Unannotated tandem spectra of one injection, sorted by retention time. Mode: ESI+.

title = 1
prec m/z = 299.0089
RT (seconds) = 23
{112.895, 5}
{116.890, 4}
{130.939, 3}
{135.002, 100}
{166.949, 4}
{186.999, 4}
{211.124, 5}
{217.007, 7}
{217.080, 3}
{258.955, 5}
{299.009, 31}

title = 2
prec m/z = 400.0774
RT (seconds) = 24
{136.939, 100}
{137.943, 30}
{138.938, 25}
{152.070, 8}
{218.942, 42}
{219.947, 35}
{220.941, 11}
{234.916, 10}
{235.921, 12}
{236.915, 5}
{300.945, 27}
{301.949, 57}
{302.944, 17}
{316.920, 10}
{317.923, 33}
{318.918, 13}
{336.113, 8}
{400.077, 68}

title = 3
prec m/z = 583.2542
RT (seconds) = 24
{136.940, 6}
{138.938, 6}
{218.942, 5}
{220.941, 3}
{276.899, 3}
{292.874, 4}
{297.122, 17}
{299.137, 5}
{300.947, 4}
{302.943, 5}
{316.921, 4}
{318.918, 4}
{320.916, 9}
{402.969, 4}
{482.926, 5}
{484.925, 7}
{500.897, 3}
{583.254, 100}

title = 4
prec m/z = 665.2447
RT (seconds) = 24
{136.939, 100}
{218.942, 44}
{234.918, 75}
{292.873, 75}
{294.872, 57}
{300.945, 68}
{302.942, 42}
{316.919, 79}
{326.971, 55}
{400.924, 46}
{484.909, 51}
{484.928, 57}
{484.969, 72}
{506.948, 70}
{566.927, 48}
{570.828, 45}
{582.885, 54}
{605.233, 49}

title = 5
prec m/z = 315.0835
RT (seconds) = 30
{85.030, 10}
{150.976, 41}
{161.065, 6}
{172.075, 5}
{191.081, 5}
{227.118, 16}
{233.112, 10}
{237.095, 4}
{241.096, 4}
{243.111, 10}
{255.114, 12}
{269.130, 13}
{270.114, 8}
{283.110, 10}
{287.136, 10}
{297.125, 13}
{297.185, 6}
{315.085, 100}

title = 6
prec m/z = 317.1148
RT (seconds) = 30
{136.940, 71}
{218.942, 32}
{234.916, 13}
{256.959, 3}
{257.135, 2}
{299.138, 4}
{317.114, 100}

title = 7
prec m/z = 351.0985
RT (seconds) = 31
{104.993, 12}
{112.895, 3}
{145.096, 1}
{186.994, 26}
{252.919, 2}
{268.998, 47}
{269.030, 3}
{269.113, 2}
{269.128, 2}
{269.145, 3}
{270.746, 2}
{291.194, 3}
{319.152, 2}
{333.233, 3}
{351.099, 100}

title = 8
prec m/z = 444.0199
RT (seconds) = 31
{78.955, 1}
{185.116, 1}
{227.185, 1}
{230.019, 2}
{245.999, 1}
{249.186, 1}
{278.955, 1}
{279.957, 2}
{291.947, 3}
{311.274, 1}
{345.991, 4}
{360.956, 2}
{361.958, 14}
{376.260, 1}
{400.163, 1}
{409.295, 2}
{427.305, 1}
{444.020, 100}

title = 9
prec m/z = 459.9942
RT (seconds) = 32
{74.098, 9}
{119.085, 8}
{135.081, 3}
{219.175, 2}
{245.991, 3}
{269.189, 2}
{279.954, 5}
{281.132, 2}
{295.929, 2}
{307.920, 13}
{361.953, 5}
{376.931, 3}
{377.933, 6}
{400.019, 2}
{415.210, 20}
{443.151, 2}
{443.229, 2}
{459.992, 100}

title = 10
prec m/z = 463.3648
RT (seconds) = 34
{88.114, 69}
{376.259, 11}
{463.363, 100}

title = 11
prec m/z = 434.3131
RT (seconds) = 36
{59.063, 19}
{107.085, 1}
{119.086, 6}
{120.089, 2}
{121.092, 1}
{135.080, 2}
{136.085, 1}
{137.088, 1}
{282.142, 1}
{323.276, 1}
{374.245, 1}
{376.260, 2}
{389.185, 1}
{416.317, 2}
{417.217, 12}
{434.312, 100}

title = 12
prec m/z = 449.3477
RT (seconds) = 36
{74.098, 23}
{376.260, 12}
{449.349, 100}

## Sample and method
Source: Homo sapiens
Preparation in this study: Serum lipid extraction.
Clinical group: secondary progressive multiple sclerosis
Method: LC-QTOF positive mode
Material: serum
Title: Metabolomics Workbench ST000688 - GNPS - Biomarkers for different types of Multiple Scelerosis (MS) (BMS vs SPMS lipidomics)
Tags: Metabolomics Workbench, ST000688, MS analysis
